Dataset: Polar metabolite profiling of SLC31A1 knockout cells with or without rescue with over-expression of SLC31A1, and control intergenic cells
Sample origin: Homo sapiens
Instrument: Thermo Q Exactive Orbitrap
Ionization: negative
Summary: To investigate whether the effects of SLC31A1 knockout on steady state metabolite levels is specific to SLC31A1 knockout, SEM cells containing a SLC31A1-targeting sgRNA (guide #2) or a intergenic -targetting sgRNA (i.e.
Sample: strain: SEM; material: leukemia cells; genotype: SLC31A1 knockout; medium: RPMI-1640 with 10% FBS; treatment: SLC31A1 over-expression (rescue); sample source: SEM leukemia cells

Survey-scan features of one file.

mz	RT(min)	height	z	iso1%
135.030	12.37	2.9e6	-	-
191.011	12.37	8.5e5	-	-
153.991	12.37	6.3e5	-	-
450.949	12.39	1.3e6	-	-
95.980	12.39	1.7e6	-	-
374.967	12.39	8.7e5	1	11
191.012	12.39	8.0e5	-	-
273.942	12.39	4.7e5	1	13
143.916	12.39	4.0e5	-	-
449.952	12.39	3.5e5	-	-
503.946	12.41	1.6e6	1	25
251.470	12.42	2.4e6	2	21
207.015	12.42	2.1e6	-	-
205.035	12.42	9.3e5	-	-
177.004	12.42	8.2e5	-	-
191.030	12.42	6.2e5	-	-
197.997	12.42	6.2e5	-	-
521.958	12.42	5.9e5	1	19
175.025	12.42	5.6e5	-	-
252.468	12.42	3.4e5	-	-
451.949	12.42	3.4e5	-	-
402.011	12.42	3.4e5	-	-
369.000	12.42	3.2e5	1	5
309.992	12.44	4.5e5	-	-
249.025	12.45	1.6e6	1	12
388.966	12.45	1.2e6	1	17
604.071	12.45	4.8e5	1	26
280.978	12.45	4.4e5	-	-
116.983	12.48	2.2e6	-	-
310.989	12.48	2.0e6	1	6
163.025	12.48	1.5e6	-	-
358.956	12.48	3.7e5	-	-
387.970	12.48	3.2e5	-	-
365.994	12.50	3.4e5	-	-
137.036	12.50	4.7e5	-	-
191.030	12.50	4.0e5	-	-
394.992	12.50	3.3e5	-	-
337.042	12.53	1.8e6	1	13
321.047	12.53	3.2e5	-	-
215.020	12.56	8.4e5	-	-
197.997	12.56	7.0e5	-	-
248.041	12.56	5.3e5	1	10
76.970	12.58	2.6e6	-	-
135.030	12.58	2.5e6	-	-
96.977	12.58	1.3e6	-	-
295.885	12.58	3.9e5	-	-
304.079	12.61	8.7e5	1	18
494.891	12.64	1.7e6	1	26
273.883	12.64	1.6e6	-	-
153.990	12.64	8.4e5	-	-
198.986	12.64	7.9e5	-	-
192.911	12.64	7.3e5	-	-
274.881	12.64	6.3e5	-	-
196.903	12.64	5.6e5	-	-
295.918	12.64	4.2e5	-	-
116.983	12.66	3.4e6	-	-
197.996	12.66	8.2e5	-	-
270.889	12.66	4.0e5	-	-
161.036	12.66	3.3e5	-	-
218.031	12.66	3.2e5	-	-
307.031	12.66	3.2e5	-	-
195.906	12.69	2.0e6	-	-
153.990	12.69	8.6e5	-	-
229.959	12.69	6.3e5	-	-
461.904	12.69	3.8e5	-	-
237.025	12.69	3.2e5	-	-
792.936	12.69	3.2e5	-	-
76.970	12.72	3.0e6	-	-
154.003	12.72	8.1e5	-	-
154.996	12.72	7.3e5	-	-
108.004	12.75	2.5e6	-	-
136.994	12.75	1.3e6	-	-
286.919	12.75	1.2e6	1	9
350.861	12.75	9.9e5	-	-
135.986	12.75	6.4e5	-	-
117.019	12.77	1.7e6	-	-
96.978	12.77	1.2e6	-	-
108.992	12.77	7.2e5	-	-
219.969	12.77	5.3e5	-	-
232.925	12.77	4.2e5	-	-
156.961	12.77	3.3e5	-	-
458.903	12.80	3.5e6	1	16
151.994	12.80	1.0e6	-	-
289.020	12.80	5.6e5	-	-
183.005	12.80	4.9e5	-	-
156.996	12.80	4.8e5	-	-
108.000	12.83	1.2e6	-	-
125.007	12.83	9.9e5	-	-
153.991	12.83	8.9e5	-	-
198.986	12.83	7.8e5	-	-
122.991	12.83	6.5e5	-	-
125.995	12.83	5.2e5	-	-
198.000	12.83	4.2e5	-	-
95.980	12.85	2.0e6	-	-
152.989	12.85	1.4e6	-	-
154.004	12.85	8.1e5	-	-
153.991	12.85	6.8e5	-	-
110.991	12.85	6.5e5	-	-
96.978	12.88	1.3e6	-	-
219.015	12.88	1.2e6	1	8
